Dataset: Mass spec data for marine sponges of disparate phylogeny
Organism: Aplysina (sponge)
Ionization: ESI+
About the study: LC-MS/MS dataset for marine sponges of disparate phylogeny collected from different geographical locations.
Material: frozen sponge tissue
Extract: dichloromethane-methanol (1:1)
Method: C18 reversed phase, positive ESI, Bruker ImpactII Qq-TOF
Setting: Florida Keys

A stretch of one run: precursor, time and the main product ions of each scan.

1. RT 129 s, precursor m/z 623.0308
289.9435 = 10; 331.9536 = 15; 351.9602 = 13; 393.9706 = 32; 413.9774 = 16; 415.9718 = 19; 455.9877 = 22; 475.9938 = 23; 477.9897 = 35; 540.0074 = 71; 541.0087 = 10; 558.0182 = 28; 623.0322 = 100

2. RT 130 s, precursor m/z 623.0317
331.9535 = 17; 351.9609 = 15; 393.9703 = 32; 413.9774 = 21; 415.9732 = 18; 455.9867 = 24; 475.9937 = 26; 477.9892 = 39; 540.0067 = 80; 541.0090 = 11; 558.0157 = 36; 623.0322 = 100

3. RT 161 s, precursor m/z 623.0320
125.9909 = 11; 331.9526 = 17; 351.9603 = 15; 393.9698 = 34; 413.9764 = 22; 415.9727 = 18; 455.9868 = 23; 475.9936 = 31; 477.9906 = 40; 540.0065 = 83; 541.0093 = 11; 558.0154 = 28; 623.0322 = 100

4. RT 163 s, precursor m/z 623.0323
289.9438 = 17; 291.9384 = 10; 331.9537 = 17; 351.9600 = 21; 393.9713 = 37; 395.9651 = 10; 413.9779 = 26; 415.9716 = 16; 455.9879 = 27; 475.9951 = 31; 477.9898 = 48; 540.0073 = 86; 541.0111 = 13; 558.0164 = 37; 623.0320 = 100

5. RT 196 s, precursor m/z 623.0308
289.9431 = 12; 331.9527 = 18; 351.9593 = 9; 393.9712 = 35; 413.9765 = 23; 415.9727 = 16; 455.9883 = 25; 475.9940 = 28; 477.9887 = 36; 540.0059 = 76; 558.0173 = 27; 623.0322 = 100

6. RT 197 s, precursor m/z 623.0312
289.9431 = 12; 331.9543 = 18; 351.9601 = 17; 393.9705 = 33; 395.9650 = 11; 413.9778 = 21; 415.9734 = 20; 455.9871 = 28; 475.9935 = 36; 477.9901 = 42; 540.0081 = 74; 541.0123 = 11; 558.0174 = 29; 623.0320 = 100

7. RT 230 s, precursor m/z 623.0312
289.9442 = 12; 331.9539 = 22; 351.9597 = 18; 393.9708 = 33; 413.9769 = 22; 415.9732 = 16; 455.9880 = 25; 457.9810 = 11; 475.9931 = 32; 477.9899 = 38; 540.0068 = 88; 558.0161 = 38; 623.0319 = 100

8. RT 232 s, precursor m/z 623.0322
289.9433 = 11; 331.9527 = 18; 351.9610 = 12; 393.9706 = 31; 413.9760 = 16; 415.9720 = 13; 455.9865 = 31; 475.9933 = 32; 477.9879 = 38; 540.0061 = 82; 541.0092 = 11; 558.0155 = 29; 623.0320 = 100

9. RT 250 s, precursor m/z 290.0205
72.0808 = 12; 134.0725 = 4; 288.0227 = 93; 290.0204 = 100

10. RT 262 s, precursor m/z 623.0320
289.9416 = 14; 331.9537 = 17; 351.9604 = 16; 393.9701 = 34; 413.9759 = 17; 415.9723 = 15; 455.9875 = 28; 475.9958 = 28; 477.9893 = 52; 540.0060 = 82; 541.0101 = 12; 558.0167 = 32; 623.0320 = 100

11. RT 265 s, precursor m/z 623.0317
269.9362 = 15; 289.9422 = 13; 393.9704 = 35; 413.9774 = 19; 415.9705 = 17; 455.9878 = 23; 475.9950 = 29; 477.9885 = 38; 540.0065 = 88; 558.0172 = 36; 623.0324 = 100

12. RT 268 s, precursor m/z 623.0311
289.9431 = 15; 331.9544 = 18; 351.9601 = 23; 393.9713 = 41; 413.9766 = 23; 415.9725 = 23; 455.9877 = 34; 475.9937 = 39; 477.9889 = 32; 540.0071 = 92; 558.0167 = 36; 623.0322 = 100

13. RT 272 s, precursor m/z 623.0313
331.9533 = 17; 393.9710 = 30; 413.9772 = 26; 455.9876 = 19; 475.9924 = 32; 477.9898 = 40; 540.0066 = 82; 541.0089 = 17; 558.0164 = 28; 623.0325 = 100

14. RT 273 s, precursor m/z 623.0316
289.9429 = 13; 331.9533 = 13; 351.9589 = 13; 393.9706 = 33; 413.9746 = 15; 415.9726 = 17; 455.9875 = 26; 475.9925 = 24; 477.9889 = 39; 540.0057 = 73; 558.0165 = 26; 623.0318 = 100

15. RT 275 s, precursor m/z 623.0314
331.9548 = 22; 393.9709 = 32; 413.9772 = 23; 415.9725 = 19; 455.9868 = 26; 475.9941 = 27; 477.9898 = 46; 540.0068 = 94; 558.0177 = 38; 623.0330 = 100

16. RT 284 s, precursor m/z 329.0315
72.0815 = 9; 95.0612 = 4; 217.0732 = 8; 269.9572 = 3; 327.0339 = 85; 329.0319 = 100

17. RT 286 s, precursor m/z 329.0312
72.0813 = 7; 217.0731 = 9; 327.0336 = 89; 329.0319 = 100

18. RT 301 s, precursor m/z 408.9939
72.0448 = 3; 100.0757 = 77; 101.0792 = 4; 197.9670 = 9; 199.9650 = 8; 276.8853 = 12; 278.8835 = 32; 279.8872 = 3; 280.8816 = 13; 307.9276 = 6; 309.9259 = 11; 311.9240 = 5; 406.9965 = 38; 408.9946 = 100

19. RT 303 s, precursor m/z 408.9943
100.0756 = 71; 101.0793 = 4; 197.9669 = 8; 199.9646 = 8; 276.8852 = 13; 278.8833 = 32; 280.8816 = 12; 307.9266 = 6; 309.9261 = 11; 311.9231 = 5; 406.9963 = 42; 408.9940 = 100

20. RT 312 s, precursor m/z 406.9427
72.0807 = 7; 127.0327 = 5; 404.9445 = 47; 406.9422 = 100

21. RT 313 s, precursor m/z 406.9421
72.0816 = 9; 404.9443 = 47; 406.9427 = 100

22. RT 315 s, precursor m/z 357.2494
81.0706 = 8; 95.0607 = 14; 95.0857 = 7; 112.0864 = 6; 123.1169 = 10; 124.0869 = 7; 158.0922 = 7; 175.1185 = 12; 181.1081 = 11; 292.8799 = 6; 294.8787 = 14; 296.8773 = 6; 355.2344 = 17; 357.2492 = 100

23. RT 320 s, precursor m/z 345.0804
72.0813 = 17; 160.0867 = 5; 294.8788 = 5; 345.0809 = 100

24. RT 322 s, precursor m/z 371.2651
81.0700 = 6; 84.0819 = 4; 95.0860 = 4; 123.1166 = 12; 126.1028 = 3; 144.1131 = 7; 189.1344 = 9; 294.8797 = 4; 369.2488 = 5; 371.2649 = 100

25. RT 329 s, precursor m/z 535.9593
68.0502 = 16; 94.0291 = 18; 109.0396 = 16; 124.0506 = 53; 136.0506 = 100; 151.0615 = 20; 153.0768 = 32; 179.0563 = 34; 206.0672 = 37; 292.8812 = 17; 294.8788 = 36; 296.8771 = 18; 498.9486 = 14; 500.9467 = 31; 515.9518 = 39; 517.9495 = 78; 518.9518 = 15; 519.9481 = 37

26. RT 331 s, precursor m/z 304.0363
72.0812 = 9; 301.9963 = 4; 302.0385 = 98; 304.0364 = 100

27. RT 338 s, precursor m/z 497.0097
98.0714 = 4; 109.0637 = 5; 110.0712 = 100; 111.0742 = 11; 127.0978 = 5; 153.0766 = 10; 493.9681 = 60; 494.9710 = 16; 495.0099 = 4; 497.0093 = 12

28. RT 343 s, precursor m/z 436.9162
171.0679 = 9; 172.0756 = 8; 222.9989 = 15; 224.9979 = 17; 238.9944 = 12; 240.9925 = 9; 249.9865 = 7; 250.9946 = 8; 252.9927 = 8; 289.8824 = 8; 291.8796 = 15; 293.8790 = 7; 319.9112 = 14; 331.9106 = 12; 390.9294 = 40; 392.9273 = 100; 393.9302 = 15; 394.9252 = 41

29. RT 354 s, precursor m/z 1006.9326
110.0711 = 5; 122.0710 = 100; 123.0737 = 7; 501.9714 = 30; 502.9746 = 6; 503.9691 = 63; 504.9724 = 11; 505.9676 = 26; 506.9709 = 4

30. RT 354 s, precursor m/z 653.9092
72.0812 = 24; 148.0966 = 4; 152.0476 = 4; 202.9524 = 4; 227.9422 = 4; 229.9403 = 5; 278.8650 = 9; 280.8629 = 27; 282.8607 = 12; 327.0339 = 67; 328.0378 = 12; 329.0318 = 88; 330.0347 = 11; 650.9161 = 6; 651.9114 = 93; 653.9088 = 100
